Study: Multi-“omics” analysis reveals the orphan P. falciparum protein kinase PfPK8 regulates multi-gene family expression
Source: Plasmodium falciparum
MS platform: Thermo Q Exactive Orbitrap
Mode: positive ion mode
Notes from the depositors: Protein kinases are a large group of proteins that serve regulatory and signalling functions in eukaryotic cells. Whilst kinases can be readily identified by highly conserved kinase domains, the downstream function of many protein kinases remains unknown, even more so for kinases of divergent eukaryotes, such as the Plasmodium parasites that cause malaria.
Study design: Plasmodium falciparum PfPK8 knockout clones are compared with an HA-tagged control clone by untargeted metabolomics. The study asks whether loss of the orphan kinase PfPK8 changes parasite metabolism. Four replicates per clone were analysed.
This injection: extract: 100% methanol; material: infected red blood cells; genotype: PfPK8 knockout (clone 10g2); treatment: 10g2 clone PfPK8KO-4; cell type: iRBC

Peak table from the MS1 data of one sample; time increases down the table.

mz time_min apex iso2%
100.915 3.74 1.9e5 -
92.912 3.74 1.5e5 -
1002.770 3.76 1.0e6 -
904.590 3.76 9.3e5 -
1026.771 3.76 8.1e5 -
926.269 3.76 7.0e5 -
1056.817 3.76 6.4e5 -
930.605 3.76 6.3e5 -
758.498 3.76 5.3e5 -
693.525 3.76 1.6e5 -
760.513 3.77 1.3e6 -
902.575 3.77 1.1e6 -
925.277 3.77 8.7e5 -
1058.833 3.77 8.3e5 -
1000.758 3.77 6.7e5 -
1054.801 3.77 6.5e5 -
968.204 3.77 4.9e5 -
563.503 3.77 4.6e5 -
863.563 3.77 4.6e5 -
834.527 3.77 4.3e5 -
1210.810 3.77 4.0e5 -
1196.823 3.77 3.9e5 -
92.913 3.77 3.5e5 -
1044.220 3.77 3.4e5 -
87.503 3.77 1.6e5 -
839.216 3.79 9.7e5 -
998.293 3.79 8.4e5 -
852.558 3.79 7.3e5 -
1073.308 3.79 5.8e5 -
1000.287 3.79 5.8e5 -
895.187 3.79 5.5e5 -
92.691 3.79 5.3e5 -
92.802 3.79 4.5e5 -
100.915 3.79 4.0e5 -
850.545 3.79 4.0e5 -
717.230 3.79 3.9e5 -
617.512 3.79 3.2e5 -
1194.816 3.80 1.3e6 -
340.293 3.80 7.0e5 -
922.288 3.80 7.0e5 -
884.610 3.80 5.6e5 -
1146.329 3.80 4.6e5 -
868.589 3.80 4.6e5 -
866.581 3.80 4.2e5 -
856.582 3.80 3.9e5 -
779.235 3.80 2.4e5 -
101.137 3.80 2.1e5 -
820.167 3.82 8.7e5 72
599.544 3.82 7.3e5 -
642.211 3.82 7.2e5 -
876.559 3.82 7.2e5 -
628.212 3.83 1.2e6 -
924.279 3.83 1.2e6 -
777.243 3.83 1.2e6 -
703.224 3.83 1.1e6 -
746.148 3.83 8.6e5 -
747.148 3.83 8.3e5 -
626.176 3.83 7.8e5 -
999.293 3.83 7.2e5 -
445.120 3.83 6.6e5 -
672.129 3.83 6.3e5 -
716.230 3.83 4.8e5 -
1148.323 3.83 4.4e5 -
1061.270 3.83 4.4e5 -
654.560 3.83 4.4e5 -
223.053 3.83 3.3e5 -
648.628 3.85 1.2e6 -
663.453 3.85 1.1e6 -
656.524 3.85 1.0e6 -
704.216 3.85 9.5e5 -
582.508 3.85 9.4e5 -
630.508 3.85 8.7e5 -
896.766 3.85 8.6e5 -
629.202 3.85 8.5e5 -
494.172 3.85 8.3e5 -
681.479 3.85 7.7e5 -
522.118 3.85 7.5e5 -
778.233 3.85 7.3e5 -
558.509 3.85 7.0e5 -
665.589 3.85 6.9e5 -
595.136 3.85 6.9e5 -
894.187 3.85 6.8e5 -
905.591 3.85 5.4e5 -
595.526 3.85 5.3e5 -
523.116 3.85 4.8e5 -
356.070 3.85 4.8e5 -
646.615 3.85 4.5e5 -
1147.326 3.85 3.7e5 -
648.557 3.85 3.7e5 -
551.501 3.85 2.2e5 -
646.538 3.85 1.9e5 -
606.508 3.87 1.1e6 -
855.577 3.87 1.1e6 -
622.540 3.87 1.0e6 -
281.052 3.87 1.0e6 -
923.289 3.87 8.7e5 -
874.782 3.87 8.0e5 -
538.519 3.87 7.6e5 -
865.578 3.87 7.3e5 -
596.525 3.87 7.1e5 -
